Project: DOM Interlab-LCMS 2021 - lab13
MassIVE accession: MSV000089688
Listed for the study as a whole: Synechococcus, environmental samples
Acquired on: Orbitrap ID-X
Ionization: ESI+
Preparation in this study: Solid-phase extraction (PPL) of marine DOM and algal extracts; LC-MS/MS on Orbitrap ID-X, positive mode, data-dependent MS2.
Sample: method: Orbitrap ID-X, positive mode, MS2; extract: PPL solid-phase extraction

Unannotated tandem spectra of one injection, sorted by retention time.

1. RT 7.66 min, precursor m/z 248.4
| m/z | rel. int. |
|---|---|
| 139.2 | 100 |
| 167.2 | 87 |
| 199.3 | 35 |
| 93.2 | 20 |
| 111.2 | 15 |
| 121.2 | 9 |
| 248.4 | 8 |
| 171.3 | 6 |
| 185.3 | 6 |
| 153.2 | 5 |

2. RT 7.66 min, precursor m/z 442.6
| m/z | rel. int. |
|---|---|
| 409.6 | 100 |
| 395.5 | 95 |
| 377.5 | 82 |
| 349.5 | 66 |
| 427.6 | 60 |
| 409.6 | 60 |
| 367.5 | 45 |
| 335.4 | 45 |
| 317.4 | 41 |
| 381.5 | 40 |
| 289.4 | 39 |
| 303.4 | 36 |
| 377.5 | 36 |
| 363.5 | 33 |
| 363.5 | 33 |
| 331.4 | 30 |
| 285.4 | 15 |

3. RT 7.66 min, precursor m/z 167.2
| m/z | rel. int. |
|---|---|
| 139.2 | 100 |
| 55.1 | 65 |
| 111.2 | 44 |
| 167.3 | 42 |
| 167.2 | 26 |
| 93.2 | 25 |
| 83.2 | 23 |
| 107.2 | 22 |
| 85.0 | 20 |
| 111.2 | 18 |
| 55.1 | 17 |
| 125.2 | 14 |
| 79.1 | 11 |
| 95.1 | 9 |
| 149.2 | 8 |
| 121.2 | 7 |
| 91.1 | 7 |
| 121.2 | 7 |
| 103.1 | 4 |

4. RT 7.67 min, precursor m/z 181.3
| m/z | rel. int. |
|---|---|
| 57.1 | 100 |
| 163.3 | 78 |
| 121.2 | 52 |
| 79.1 | 45 |
| 181.3 | 39 |
| 107.2 | 34 |
| 93.2 | 33 |
| 109.2 | 28 |
| 145.2 | 27 |
| 135.3 | 25 |
| 105.2 | 18 |
| 121.2 | 18 |
| 81.2 | 17 |
| 123.2 | 13 |
| 117.1 | 12 |
| 91.1 | 12 |
| 181.3 | 11 |
| 55.1 | 6 |
| 57.0 | 5 |
| 99.1 | 5 |
| 140.1 | 4 |

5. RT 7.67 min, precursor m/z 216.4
| m/z | rel. int. |
|---|---|
| 181.3 | 100 |
| 163.3 | 76 |
| 57.1 | 57 |
| 199.3 | 30 |
| 121.2 | 21 |
| 107.2 | 18 |
| 135.3 | 16 |
| 145.2 | 15 |
| 79.1 | 12 |
| 93.2 | 11 |
| 139.2 | 10 |
| 216.4 | 9 |
| 130.2 | 9 |
| 95.2 | 8 |
| 156.3 | 8 |
| 125.2 | 7 |

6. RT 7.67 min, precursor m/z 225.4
| m/z | rel. int. |
|---|---|
| 123.2 | 100 |
| 167.3 | 65 |
| 107.2 | 32 |
| 149.2 | 30 |
| 147.3 | 24 |
| 137.2 | 21 |
| 225.4 | 21 |
| 95.2 | 15 |
| 125.2 | 14 |
| 121.2 | 11 |
| 189.3 | 11 |
| 99.1 | 11 |
| 81.2 | 10 |
| 119.2 | 8 |
| 105.2 | 8 |
| 71.1 | 7 |

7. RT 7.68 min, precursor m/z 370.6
| m/z | rel. int. |
|---|---|
| 353.5 | 100 |
| 335.5 | 99 |
| 321.5 | 96 |
| 275.4 | 91 |
| 293.4 | 69 |
| 303.4 | 63 |
| 293.4 | 58 |
| 321.4 | 53 |
| 261.4 | 52 |
| 215.3 | 52 |
| 370.6 | 51 |
| 247.3 | 50 |
| 353.5 | 50 |
| 279.4 | 49 |
| 233.3 | 44 |
| 307.5 | 42 |
| 243.3 | 23 |

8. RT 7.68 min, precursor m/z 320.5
| m/z | rel. int. |
|---|---|
| 320.5 | 100 |
| 320.6 | 74 |
| 302.5 | 74 |
| 288.5 | 30 |
| 162.3 | 12 |
| 270.5 | 10 |
| 261.4 | 9 |
| 303.5 | 8 |
| 201.3 | 7 |
| 146.2 | 7 |
| 215.3 | 7 |
| 173.3 | 7 |
| 107.2 | 6 |
| 243.3 | 6 |
| 187.3 | 6 |
| 320.5 | 6 |
| 320.4 | 5 |
| 305.4 | 3 |

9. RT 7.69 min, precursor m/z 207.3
| m/z | rel. int. |
|---|---|
| 85.0 | 100 |
| 137.2 | 85 |
| 123.2 | 62 |
| 147.3 | 54 |
| 107.2 | 49 |
| 149.2 | 42 |
| 71.1 | 41 |
| 189.3 | 36 |
| 207.3 | 28 |
| 207.4 | 28 |
| 119.2 | 26 |
| 95.2 | 26 |
| 126.1 | 23 |
| 207.3 | 22 |
| 103.1 | 21 |
| 147.2 | 20 |
| 144.1 | 19 |
| 105.2 | 19 |
| 89.1 | 11 |
| 161.3 | 11 |
| 121.1 | 9 |

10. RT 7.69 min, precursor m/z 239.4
| m/z | rel. int. |
|---|---|
| 205.3 | 100 |
| 223.4 | 93 |
| 127.2 | 74 |
| 181.3 | 62 |
| 177.3 | 57 |
| 163.2 | 52 |
| 93.2 | 48 |
| 135.2 | 46 |
| 123.2 | 41 |
| 121.2 | 36 |
| 91.1 | 35 |
| 159.3 | 33 |
| 81.2 | 32 |
| 167.2 | 32 |
| 195.3 | 31 |
| 187.3 | 31 |
| 85.1 | 23 |

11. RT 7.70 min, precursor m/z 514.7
| m/z | rel. int. |
|---|---|
| 481.6 | 100 |
| 467.6 | 85 |
| 449.6 | 82 |
| 421.6 | 56 |
| 499.7 | 54 |
| 481.7 | 50 |
| 389.5 | 50 |
| 449.6 | 47 |
| 435.6 | 45 |
| 463.7 | 40 |
| 435.6 | 38 |
| 403.5 | 37 |
| 463.6 | 37 |
| 431.6 | 35 |
| 431.6 | 35 |
| 417.5 | 34 |
| 407.5 | 33 |
| 439.6 | 32 |
| 467.7 | 32 |
| 361.5 | 31 |
| 480.7 | 20 |
| 499.7 | 18 |

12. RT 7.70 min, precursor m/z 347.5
| m/z | rel. int. |
|---|---|
| 347.6 | 100 |
| 347.5 | 60 |
| 347.5 | 46 |
| 287.4 | 27 |
| 227.3 | 26 |
| 299.4 | 25 |
| 269.4 | 23 |
| 199.3 | 23 |
| 241.4 | 23 |
| 239.3 | 22 |
| 185.3 | 22 |
| 347.5 | 21 |
| 253.4 | 21 |
| 245.4 | 20 |
| 329.5 | 20 |
| 273.4 | 20 |
| 127.2 | 13 |
